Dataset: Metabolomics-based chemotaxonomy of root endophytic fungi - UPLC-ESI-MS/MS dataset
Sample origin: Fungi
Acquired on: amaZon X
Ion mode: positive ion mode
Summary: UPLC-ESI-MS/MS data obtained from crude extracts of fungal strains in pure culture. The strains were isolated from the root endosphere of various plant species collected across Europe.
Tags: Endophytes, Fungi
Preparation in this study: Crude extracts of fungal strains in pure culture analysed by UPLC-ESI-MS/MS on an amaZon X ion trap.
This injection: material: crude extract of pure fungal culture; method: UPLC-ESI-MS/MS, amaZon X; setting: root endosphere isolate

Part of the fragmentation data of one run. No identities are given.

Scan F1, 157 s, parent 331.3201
189.1341/94; 191.1633/89; 295.1876/208; 296.1482/108; 311.2288/71; 312.1620/45; 313.2109/1000; 314.2343/172

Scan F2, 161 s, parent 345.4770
121.9127/102; 123.1241/132; 147.0722/102; 149.1141/137; 155.0546/76; 159.0388/93; 187.2234/83; 189.1608/217; 191.0812/312; 201.0844/150; 205.0811/73; 211.1033/92; 235.1339/174; 237.1009/257; 241.2111/78; 267.1192/92; 277.1500/84; 285.1530/157; 286.1560/94; 295.1314/922; 296.1263/117; 300.9606/92; 313.1557/448; 313.3069/141; 314.1403/177; 322.2836/98; 327.2174/1000; 328.2083/299

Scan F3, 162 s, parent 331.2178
109.1162/47; 147.1525/55; 185.1028/63; 189.1745/62; 191.1521/44; 221.1023/71; 295.1300/257; 296.2244/86; 313.1964/1000; 314.1558/183

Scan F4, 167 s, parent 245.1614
107.1416/56; 120.0743/658; 121.0009/106; 142.9911/52; 143.9580/123; 155.1156/73; 160.1050/112; 161.1549/102; 166.9595/109; 183.0531/77; 186.1736/483; 187.1783/301; 197.9593/51; 199.1730/88; 199.9953/409; 215.0477/52; 217.0650/1000; 225.8077/40; 227.0534/67; 228.1390/157; 229.0218/70; 243.0220/55

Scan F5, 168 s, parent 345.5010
109.0724/62; 145.1111/74; 157.0298/52; 185.0290/81; 187.2120/57; 189.1011/112; 191.1162/108; 201.1614/75; 234.9728/70; 237.1976/102; 238.9987/71; 251.0200/51; 253.0453/66; 263.0627/77; 267.1897/50; 277.1223/187; 278.1303/72; 285.0974/80; 289.2030/63; 295.1755/478; 296.1805/161; 313.1480/269; 315.8655/54; 316.9738/50; 325.9609/58; 327.1703/1000; 328.2380/349; 335.8356/56

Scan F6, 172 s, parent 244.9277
116.1154/70; 120.0620/908; 125.0223/49; 135.1155/40; 144.0224/160; 150.9888/60; 161.1155/118; 185.1773/50; 186.2300/682; 187.1682/203; 197.9912/54; 201.1835/93; 208.1156/46; 209.0846/41; 215.1380/83; 217.0450/1000; 217.8032/104; 219.8297/163; 224.8970/45; 225.8836/72; 226.2726/104; 226.8826/97; 228.0210/44; 235.0562/181

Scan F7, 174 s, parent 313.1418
109.1274/123; 110.0912/186; 112.0585/155; 112.9759/149; 132.9990/241; 144.9915/301; 151.0212/213; 161.1414/180; 175.0343/142; 177.0083/1000; 188.0124/591; 189.0868/136; 190.1158/134; 207.0118/220; 237.2891/145; 251.0903/155; 252.9604/129; 253.9855/258; 267.0906/227; 272.0685/146; 278.9340/182; 284.9677/243; 293.0935/135; 293.3300/123; 294.0567/157; 295.2343/514; 296.1790/260; 310.8663/181

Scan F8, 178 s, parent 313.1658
117.1069/101; 133.0506/241; 134.0844/66; 137.1265/94; 145.0477/954; 146.1400/181; 151.0644/77; 163.0555/156; 172.0216/77; 172.2177/78; 175.0881/79; 177.0491/1000; 178.0396/126; 188.0199/913; 198.1793/125; 207.0967/154; 224.8351/99; 235.1465/87; 251.0154/92; 252.2415/74; 253.1884/64; 254.0406/96; 267.1719/93; 277.1607/179; 289.9596/75; 293.1783/116; 294.9810/260; 295.2114/245

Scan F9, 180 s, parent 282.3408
107.1195/75; 109.0815/87; 111.0539/99; 122.1369/71; 123.0740/232; 126.1157/70; 128.0680/125; 135.0720/179; 137.0881/135; 147.0803/117; 149.0540/114; 163.1095/214; 165.1615/89; 177.1351/208; 179.1589/86; 191.1163/189; 205.1082/81; 211.0158/70; 240.1295/124; 241.7490/75; 245.2268/101; 247.1688/809; 253.0565/125; 258.0194/179; 263.1396/311; 265.2053/1000; 266.2971/123; 278.3045/99

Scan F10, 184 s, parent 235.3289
131.0586/243; 133.0652/264; 138.9806/349; 144.0625/165; 147.0636/290; 151.0032/195; 152.0827/264; 157.0872/687; 159.0836/1000; 161.1507/144; 162.1638/157; 172.0217/142; 175.0454/635; 176.1622/423; 178.9906/190; 185.0653/542; 189.0553/804; 191.0819/373; 192.0216/125; 192.9990/365; 201.0385/202; 202.0604/244; 203.0573/450; 204.9695/241; 206.1781/120; 207.0885/439; 216.9925/212; 218.9516/193

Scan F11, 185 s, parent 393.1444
148.9631/237; 157.0330/254; 171.0074/119; 176.9759/141; 181.0255/118; 199.0634/101; 200.1160/98; 209.1712/123; 211.0539/141; 224.2717/111; 251.1351/140; 266.1298/118; 267.0415/332; 268.1238/1000; 269.1277/573; 279.0605/115; 310.2078/145; 317.1547/100; 335.3461/110; 346.9840/118; 363.2629/205; 374.2379/117; 375.2324/236; 375.7797/126; 376.2155/380; 377.3533/128; 380.1155/110; 389.4608/131

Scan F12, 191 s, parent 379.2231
141.0532/319; 143.1152/307; 185.0336/390; 195.0463/625; 211.0530/271; 225.1621/327; 242.8031/366; 249.2962/305; 280.8402/292; 304.8655/267; 307.1810/343; 309.3022/426; 332.0687/349; 337.2405/259; 339.1353/373; 343.0704/418; 343.8135/513; 354.1362/278; 357.1622/269; 357.3983/349; 359.2426/453; 360.0509/345; 361.1347/469; 363.0669/1000; 363.2923/273; 364.3976/361; 373.2415/387; 375.0550/350

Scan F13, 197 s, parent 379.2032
159.0917/515; 167.9283/267; 184.0530/309; 195.0219/410; 223.0973/398; 224.9906/285; 237.0529/281; 239.1489/311; 252.1644/793; 253.2070/972; 254.0712/402; 285.8969/340; 295.1549/571; 314.9223/370; 317.3654/389; 318.0643/300; 319.8412/393; 331.9853/506; 334.0851/419; 336.8655/375; 352.0028/265; 360.1297/382; 361.8729/274; 362.1349/1000; 363.3275/378; 373.0845/363; 375.1507/377; 377.6666/360

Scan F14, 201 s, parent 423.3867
203.0844/259; 259.0107/484; 272.8721/228; 294.1157/237; 298.0697/353; 301.0847/314; 308.1156/240; 338.0979/290; 340.8967/233; 355.2719/270; 359.9288/236; 360.8971/439; 367.9969/291; 379.1266/639; 393.0843/282; 400.8656/288; 401.3806/278; 402.7066/227; 403.4739/251; 403.7989/637; 404.8050/363; 405.1215/535; 405.3120/554; 406.3663/694; 407.0992/1000; 412.4906/237; 417.8705/239; 418.8078/217

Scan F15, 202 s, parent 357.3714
101.0645/65; 127.1103/81; 133.0511/1000; 137.1436/77; 145.0348/500; 151.0237/130; 157.1470/61; 161.0218/83; 163.0234/143; 175.0843/59; 195.0325/195; 203.0218/106; 207.0638/339; 251.1583/557; 269.1447/131; 293.8465/103; 295.1102/206; 295.9464/72; 297.9576/178; 312.0378/59; 313.0734/229; 314.0667/64; 315.9352/71; 326.0220/77; 338.2031/71; 338.9756/93; 339.1913/277; 349.2102/96

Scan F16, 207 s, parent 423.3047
214.9734/333; 229.1009/217; 256.8426/247; 288.8968/182; 293.0720/235; 297.1783/257; 335.0969/349; 337.0541/289; 351.4280/272; 359.1467/218; 365.1656/186; 367.1154/294; 373.0533/233; 376.0547/192; 379.1761/715; 379.7452/190; 382.3002/205; 385.1783/372; 388.1156/197; 388.4607/360; 388.9593/225; 399.9635/250; 404.1093/1000; 404.4003/447; 405.2644/187; 405.9655/344; 406.2119/299; 407.1048/334

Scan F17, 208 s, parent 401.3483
127.0415/150; 133.0729/1000; 145.0547/573; 146.0370/87; 147.0428/107; 151.0539/65; 163.1308/75; 171.0539/70; 177.0849/391; 178.1080/81; 188.9850/275; 195.0856/218; 207.0765/251; 215.0770/111; 215.9616/54; 219.0293/55; 221.0245/64; 239.0741/154; 251.0674/372; 252.1035/58; 283.1072/72; 295.0512/156; 313.1564/451; 339.1754/89; 339.9614/84; 357.1558/500; 383.1738/196; 384.1052/111

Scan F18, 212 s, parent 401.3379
133.0783/1000; 134.0788/48; 145.0663/371; 147.0735/85; 151.0861/92; 163.1401/163; 177.0497/472; 187.0543/69; 189.0589/451; 195.0492/245; 207.0923/248; 215.0460/115; 239.1207/172; 251.0333/317; 251.2416/64; 295.1154/300; 313.1443/438; 339.1236/99; 357.1818/528; 381.2087/49; 383.1521/126; 385.1073/45

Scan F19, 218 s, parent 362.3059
137.0123/166; 161.0512/471; 170.0555/127; 177.0340/156; 179.0900/604; 189.0334/145; 197.0794/158; 205.0354/251; 207.0860/302; 208.0440/126; 214.0784/161; 215.0538/141; 224.0756/171; 225.0557/157; 231.0671/190; 236.1183/311; 248.0197/196; 250.0847/1000; 251.0981/172; 286.1723/339; 288.1515/195; 301.1344/135; 312.1278/816; 313.1420/153; 319.1343/472; 330.1125/163; 344.1564/396; 345.2234/153

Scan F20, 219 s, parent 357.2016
101.0781/58; 119.0175/50; 133.0775/1000; 145.0574/490; 151.0119/83; 163.0731/202; 170.8035/58; 177.0414/124; 188.9878/222; 195.0291/218; 207.0361/128; 215.1498/141; 251.0672/206; 261.9594/49; 263.2151/50; 269.0640/90; 283.1420/53; 294.0536/55; 295.0838/53; 297.2406/53; 312.9009/75; 313.1235/97; 314.9239/68; 321.0601/80; 333.1469/92; 337.0941/75; 338.2102/47; 339.2142/66

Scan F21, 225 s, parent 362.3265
130.0216/323; 156.1155/299; 179.0083/672; 189.2134/306; 207.0222/400; 214.1155/424; 242.9438/607; 248.1785/283; 250.0644/506; 251.0784/401; 253.9922/427; 270.0182/634; 283.1510/437; 285.0222/373; 286.1884/1000; 288.9460/641; 297.9709/421; 299.0708/574; 300.9930/278; 312.2135/465; 316.9860/344; 321.0529/319; 330.0777/386; 338.2248/297; 343.0410/535; 343.9740/359; 345.0904/304; 345.4009/359

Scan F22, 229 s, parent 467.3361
213.0530/115; 305.0204/116; 317.0377/210; 335.1252/127; 379.0034/151; 381.2715/96; 403.1257/87; 403.8659/118; 405.1549/348; 420.0730/92; 423.1684/1000; 424.2999/159; 426.2106/90; 429.9433/111; 432.1197/108; 432.3465/143; 432.9960/291; 433.5231/274; 433.9941/141; 436.7406/127; 440.9028/125; 447.0893/90; 448.1683/535; 448.8934/133; 449.2179/180; 450.1288/139; 450.4998/84; 450.9780/213

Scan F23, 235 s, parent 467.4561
224.9590/44; 269.2094/75; 317.0217/65; 369.1780/154; 379.1279/57; 380.1422/45; 405.0074/44; 405.2073/83; 419.9906/49; 423.1456/1000; 424.1130/228; 424.3446/114; 432.8970/81; 448.1263/124; 449.0093/145; 449.2628/62; 450.1830/89; 450.9283/56; 464.7716/64

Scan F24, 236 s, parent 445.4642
133.0761/1000; 134.0460/119; 135.0976/87; 145.0780/731; 151.0998/109; 163.0019/93; 171.0250/176; 177.0423/563; 178.0914/83; 189.0702/511; 190.0052/78; 195.0482/329; 207.1088/447; 215.1141/348; 221.0731/254; 233.0505/99; 239.1204/400; 251.0894/489; 259.1098/88; 283.0699/121; 295.1357/404; 313.0778/136; 339.1113/368; 357.1132/824; 358.2048/93; 401.1703/598; 427.1142/154; 428.1573/79

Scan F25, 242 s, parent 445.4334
133.0644/1000; 145.0312/409; 151.0915/120; 163.0438/95; 170.9505/93; 177.0276/748; 189.0379/723; 195.0790/360; 196.0251/99; 207.1152/111; 215.0793/650; 220.9972/233; 239.0814/468; 251.0896/620; 252.1327/108; 269.1418/138; 283.0777/259; 292.1781/109; 295.0897/522; 339.1495/249; 357.1410/717; 358.2322/126; 383.1049/119; 401.1306/992; 402.2152/140; 403.1895/138; 427.1679/305; 429.0580/101

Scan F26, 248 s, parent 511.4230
213.0217/90; 218.2710/40; 259.0531/384; 302.0845/156; 303.2094/91; 305.0841/156; 335.0847/249; 361.1880/83; 379.0217/75; 380.2093/167; 399.8952/47; 424.1475/286; 448.1782/207; 449.1977/840; 467.2488/1000; 467.4790/41; 493.1166/166

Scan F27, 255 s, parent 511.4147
259.0842/128; 261.1471/97; 303.3030/162; 305.0218/75; 317.0726/307; 335.1683/152; 349.1155/156; 353.1473/114; 379.0792/287; 379.3524/71; 380.3345/73; 405.1851/172; 421.1468/282; 423.1396/111; 426.0220/86; 430.9030/56; 449.2204/46; 450.0222/63; 467.2211/1000; 468.0528/57; 468.2683/189; 469.1466/64; 490.4288/57; 494.0554/76; 499.3969/48; 502.4727/83

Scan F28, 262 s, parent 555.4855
212.9907/60; 215.0527/179; 306.1141/59; 317.2407/88; 346.8644/76; 369.1781/172; 379.3026/95; 405.1487/118; 409.9907/210; 419.1159/339; 423.1600/279; 449.2147/527; 449.3750/48; 467.1219/160; 468.2404/86; 491.2406/141; 491.9594/164; 493.2394/93; 511.2374/1000; 512.3330/51; 513.6871/137; 537.2089/327; 537.4513/67

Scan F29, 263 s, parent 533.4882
171.0709/214; 177.0932/683; 187.0237/168; 189.0648/528; 195.0515/341; 207.0158/241; 215.0828/254; 221.1563/358; 239.0892/448; 251.0956/438; 259.0569/164; 264.2687/169; 283.0549/818; 284.2246/199; 295.0923/339; 313.1937/181; 327.2323/192; 339.1615/536; 352.7405/156; 383.0103/165; 401.1718/176; 427.1966/273; 445.1926/1000; 446.1814/354; 489.2012/901; 490.1405/215; 515.1394/241; 516.0226/162

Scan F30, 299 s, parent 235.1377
119.1382/41; 131.1002/42; 137.1157/58; 159.1730/96; 162.9776/52; 173.2193/44; 175.1068/51; 176.0168/57; 177.1188/76; 185.0819/65; 189.1896/177; 191.0265/1000; 191.9579/54; 193.0352/44; 203.1954/45; 214.9597/126; 217.0419/220

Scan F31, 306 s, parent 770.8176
359.1253/131; 433.1765/122; 434.1953/46; 435.1377/65; 753.3253/1000; 754.3240/271

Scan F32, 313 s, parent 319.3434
155.0614/135; 161.0610/62; 179.0735/152; 189.0707/97; 205.0763/47; 207.0500/179; 223.0413/136; 255.0993/87; 257.1255/95; 269.0530/165; 283.1003/48; 301.1065/1000; 302.1165/169

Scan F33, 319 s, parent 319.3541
127.0611/46; 155.0264/210; 161.0386/121; 179.0918/123; 189.0858/73; 205.0608/90; 207.0545/190; 223.0712/157; 257.0795/136; 269.0465/172; 273.0782/50; 283.1039/51; 287.0939/87; 301.0553/1000; 302.1080/190

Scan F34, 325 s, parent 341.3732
186.0845/44; 191.0531/62; 192.0531/105; 200.8969/99; 231.0741/108; 246.9908/94; 253.1470/83; 258.8754/79; 259.8341/59; 286.1467/53; 286.3377/79; 291.1155/123; 295.0846/136; 295.7995/126; 297.1589/1000; 298.1091/288; 309.1088/86; 312.9671/91; 313.1465/104; 317.8967/43; 321.0383/119; 322.2375/205; 323.0957/839; 324.0336/114; 324.9287/124

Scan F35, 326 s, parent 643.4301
325.1169/388; 374.3807/76; 374.8494/120; 375.2950/270; 375.6945/92; 548.2735/81; 549.2246/97; 550.1527/313; 551.2024/121; 552.1919/101; 562.1480/79; 563.1709/92; 580.1498/1000; 581.1543/453; 582.1351/180; 583.1793/71; 592.1216/128; 593.1550/73; 594.1732/362; 595.1617/239; 596.1292/77; 610.1826/108; 612.1579/649; 612.6633/68; 613.1592/250; 623.1298/83; 624.1022/112; 625.2077/72

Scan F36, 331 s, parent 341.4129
175.0521/58; 176.9536/116; 218.0842/161; 226.9281/129; 244.9591/76; 253.9593/64; 254.9593/193; 255.1853/150; 265.1940/193; 270.8970/77; 280.9906/81; 281.2800/47; 282.0219/54; 285.9279/54; 286.9908/91; 297.1346/1000; 298.1145/292; 309.2092/267; 313.0831/45; 321.1479/107; 322.3351/109; 323.1328/966; 324.1112/424; 325.0881/178; 332.1356/502

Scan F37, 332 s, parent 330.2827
112.0549/122; 136.0412/96; 140.0214/63; 154.0661/141; 164.0120/55; 165.9989/48; 182.0185/1000; 183.0007/70; 184.0229/145; 231.0165/49; 258.1232/47; 260.1238/49; 270.0429/92; 274.1968/121; 275.1574/61; 284.1299/89; 285.0432/46; 287.1260/119; 288.0727/51; 293.1724/62; 302.1237/147; 303.0823/54; 310.1063/91; 311.1582/123; 312.1321/598; 313.1068/160

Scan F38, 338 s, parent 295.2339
105.0834/58; 111.0276/137; 129.0381/1000; 147.1144/301; 165.1076/116; 193.0631/47; 257.0405/102; 275.0629/256; 277.0916/43

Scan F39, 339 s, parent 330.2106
105.1296/76; 112.0578/63; 140.0490/74; 154.0387/97; 182.0033/609; 183.0592/87; 184.0181/95; 187.0333/131; 189.1075/188; 199.1036/132; 231.0600/69; 239.1061/74; 265.0761/65; 267.1818/68; 270.0594/71; 271.0765/228; 273.0723/79; 274.1065/88; 275.0908/147; 281.1502/64; 285.1175/76; 287.1632/94; 293.1498/250; 302.0789/160; 309.1646/273; 311.1611/1000; 312.1014/332; 313.0834/146

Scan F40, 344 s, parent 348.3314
181.9957/174; 302.1716/68; 312.1375/107; 330.1689/1000; 331.1389/190

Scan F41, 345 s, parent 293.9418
239.0625/82; 257.0509/857; 258.0579/162; 275.0234/1000; 276.0394/152

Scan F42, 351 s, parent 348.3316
182.0084/175; 247.0838/72; 265.0398/50; 302.1581/56; 311.2734/48; 312.1146/95; 329.1456/360; 330.1145/1000; 331.1411/173

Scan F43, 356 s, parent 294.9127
105.0973/99; 129.0253/303; 147.1058/1000; 165.0755/136; 193.0137/163; 257.0462/130; 275.0124/255; 277.1196/69

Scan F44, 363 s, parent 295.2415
105.1136/72; 111.1354/49; 129.0506/420; 147.0768/1000; 148.1548/62; 165.1042/244; 175.0440/137; 193.0679/203; 227.1091/53; 229.0977/57; 239.1319/56; 257.0209/439; 257.9922/89; 259.0094/41; 270.9747/41; 275.0505/679; 276.0635/183; 277.2032/140

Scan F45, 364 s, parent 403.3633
245.1163/134; 249.1052/1000; 250.0803/208; 263.1264/385; 290.0938/239; 319.1826/44; 357.0922/770; 358.1872/174; 375.1901/80; 385.1236/374; 386.1328/129; 387.0830/156

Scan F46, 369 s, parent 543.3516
278.9369/48; 324.9963/1000; 325.9801/175; 499.0360/102; 515.0056/87; 525.0159/67

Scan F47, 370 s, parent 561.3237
219.0342/61; 309.9201/52; 313.0125/50; 313.9272/72; 324.9682/623; 326.0062/173; 398.2997/53; 453.0690/326; 454.1024/75; 469.0657/58; 471.0279/138; 472.0255/61; 481.0007/62; 484.0794/48; 487.0215/57; 497.0195/491; 497.9342/108; 498.1139/63; 498.9744/428; 500.0672/119; 501.0003/86; 507.1037/74; 515.0443/872; 515.9686/167; 517.0575/131; 524.9894/76; 543.0126/1000; 543.9800/275

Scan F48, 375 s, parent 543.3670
278.9869/46; 324.9488/1000; 325.9740/200; 497.0046/52; 499.0723/119; 515.0582/79; 525.0238/120

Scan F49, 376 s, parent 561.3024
263.1334/159; 312.9957/100; 324.9739/667; 325.9852/221; 398.3209/52; 453.0477/276; 454.0173/96; 459.0254/60; 471.0829/209; 481.0093/182; 487.0143/78; 497.0229/488; 498.0286/100; 499.0310/477; 500.0605/148; 501.9258/68; 506.9966/55; 509.9789/56; 514.1013/442; 515.0426/769; 515.9825/161; 516.9891/130; 518.0180/49; 524.9727/152; 542.6235/97; 543.0225/1000; 544.0122/364; 545.0443/159

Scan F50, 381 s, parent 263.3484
105.1424/111; 119.0847/61; 121.0579/59; 125.0820/59; 130.9681/49; 133.1086/233; 146.9878/232; 149.1342/202; 157.0668/75; 161.0035/152; 162.9875/60; 167.1418/75; 171.1026/105; 173.1033/235; 175.1241/224; 181.0426/90; 185.0843/65; 189.0475/212; 198.9696/119; 203.0726/1000; 204.0779/66; 209.1015/64; 217.0784/178; 226.8761/58; 227.1451/99; 235.1473/67; 243.0317/102; 245.1371/978

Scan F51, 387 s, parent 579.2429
443.1383/42; 445.0396/60; 471.0779/141; 472.1029/68; 473.0941/103; 474.0807/44; 487.0443/126; 499.0736/77; 505.0105/46; 515.0376/81; 517.0167/137; 518.0505/50; 532.9971/1000; 533.9932/258; 535.0381/62; 560.0500/77; 561.0220/156; 561.9342/73
